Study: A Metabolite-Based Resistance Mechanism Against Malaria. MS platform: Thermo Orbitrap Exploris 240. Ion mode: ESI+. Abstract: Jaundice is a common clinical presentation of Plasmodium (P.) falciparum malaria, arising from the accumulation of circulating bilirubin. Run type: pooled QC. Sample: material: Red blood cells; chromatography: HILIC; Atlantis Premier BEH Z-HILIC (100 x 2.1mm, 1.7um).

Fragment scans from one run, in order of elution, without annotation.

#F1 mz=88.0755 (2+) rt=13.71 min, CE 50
<peaks>
88.076|100;
70.065|45;
43.018|24;
71.049|14;
53.855|13;
69.152|11;
68.652|11;
49.777|10;
48.210|9;
114.628|9
</peaks>

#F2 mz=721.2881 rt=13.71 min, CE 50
<peaks>
419.535|100
</peaks>

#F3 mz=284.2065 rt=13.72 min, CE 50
<peaks>
166.071|100;
238.725|93;
50.209|92;
66.946|90;
89.842|78;
66.779|74
</peaks>

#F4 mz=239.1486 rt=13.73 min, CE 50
<peaks>
89.060|100
</peaks>

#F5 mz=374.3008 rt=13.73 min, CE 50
<peaks>
228.422|100;
68.820|89;
55.596|80;
234.166|76;
323.474|76;
182.499|76;
94.123|74;
62.954|73
</peaks>

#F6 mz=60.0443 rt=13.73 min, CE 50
<peaks>
60.044|100;
43.018|37;
42.034|2
</peaks>

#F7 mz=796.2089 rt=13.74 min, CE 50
<peaks>
129.102|100;
459.963|95;
538.800|91;
484.294|91;
123.074|90;
98.993|89;
162.945|85
</peaks>

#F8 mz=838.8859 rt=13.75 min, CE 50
<peaks>
357.988|100;
506.189|96;
129.100|92;
455.453|87;
640.449|86;
373.055|86;
137.869|85;
485.819|85;
219.841|84;
322.383|83;
736.255|83;
813.576|82;
237.734|82;
295.338|82;
582.083|82;
88.872|82;
102.899|82;
786.241|81;
401.416|80;
696.483|79;
700.658|79;
509.262|78
</peaks>

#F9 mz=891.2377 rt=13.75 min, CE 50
<peaks>
749.427|100;
598.755|82;
599.641|73;
654.360|72
</peaks>

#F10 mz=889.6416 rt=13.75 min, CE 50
<peaks>
110.072|100;
129.102|29;
98.434|24;
262.570|23
</peaks>

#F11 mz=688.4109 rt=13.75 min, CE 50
<peaks>
110.071|100;
212.918|53;
194.231|45;
536.218|42
</peaks>

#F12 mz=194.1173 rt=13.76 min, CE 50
<peaks>
135.044|100;
194.117|55;
58.065|27;
107.050|22;
64.097|10
</peaks>

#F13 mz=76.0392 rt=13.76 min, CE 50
<peaks>
76.039|100;
55.840|65;
73.377|61;
52.974|60;
47.928|59;
55.417|56
</peaks>

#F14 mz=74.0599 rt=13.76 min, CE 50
<peaks>
46.065|100;
74.060|7
</peaks>

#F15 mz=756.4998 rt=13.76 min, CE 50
<peaks>
110.071|100;
94.837|38;
334.765|37;
141.769|35;
97.401|34;
286.680|34;
193.396|32;
112.807|30
</peaks>

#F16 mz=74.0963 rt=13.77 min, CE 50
<peaks>
74.096|100;
46.065|10
</peaks>

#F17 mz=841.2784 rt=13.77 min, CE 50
<peaks>
654.353|100;
767.439|80;
554.293|64;
772.429|52;
826.926|51;
795.419|47;
553.310|38
</peaks>

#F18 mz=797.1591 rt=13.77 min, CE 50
<peaks>
768.440|100
</peaks>

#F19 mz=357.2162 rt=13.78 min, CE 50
<peaks>
225.127|100;
58.065|85;
168.069|58;
181.961|33;
184.968|32;
139.947|32;
133.132|30
</peaks>

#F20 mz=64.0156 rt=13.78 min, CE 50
<peaks>
48.379|100;
59.304|94
</peaks>

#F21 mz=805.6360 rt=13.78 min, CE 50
<peaks>
110.071|100;
442.390|31;
302.891|30;
103.912|30
</peaks>

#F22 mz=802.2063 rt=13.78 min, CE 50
<peaks>
110.071|100;
86.096|45;
129.102|41;
792.836|35;
170.141|33
</peaks>

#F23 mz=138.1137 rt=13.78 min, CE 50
<peaks>
74.078|100;
121.088|35;
41.204|7;
50.935|7;
50.651|7
</peaks>

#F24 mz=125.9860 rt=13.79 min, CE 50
<peaks>
108.044|100;
45.889|52;
111.473|48
</peaks>

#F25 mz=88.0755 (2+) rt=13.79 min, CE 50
<peaks>
88.076|100;
70.065|53;
43.018|24;
71.049|15;
48.477|11;
62.619|11;
61.713|11;
108.937|10;
65.735|10;
128.117|10
</peaks>

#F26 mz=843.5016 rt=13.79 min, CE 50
<peaks>
432.980|100;
410.418|88;
547.631|81
</peaks>

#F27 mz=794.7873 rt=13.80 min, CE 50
<peaks>
187.854|100;
148.529|99;
348.601|98;
204.607|84
</peaks>

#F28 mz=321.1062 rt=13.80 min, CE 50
<peaks>
145.027|100;
143.011|57;
240.653|34;
246.402|32
</peaks>

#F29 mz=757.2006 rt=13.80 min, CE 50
<peaks>
654.352|100;
631.038|61
</peaks>

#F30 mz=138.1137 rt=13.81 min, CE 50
<peaks>
92.110|100;
98.096|61;
46.914|55;
70.066|52
</peaks>
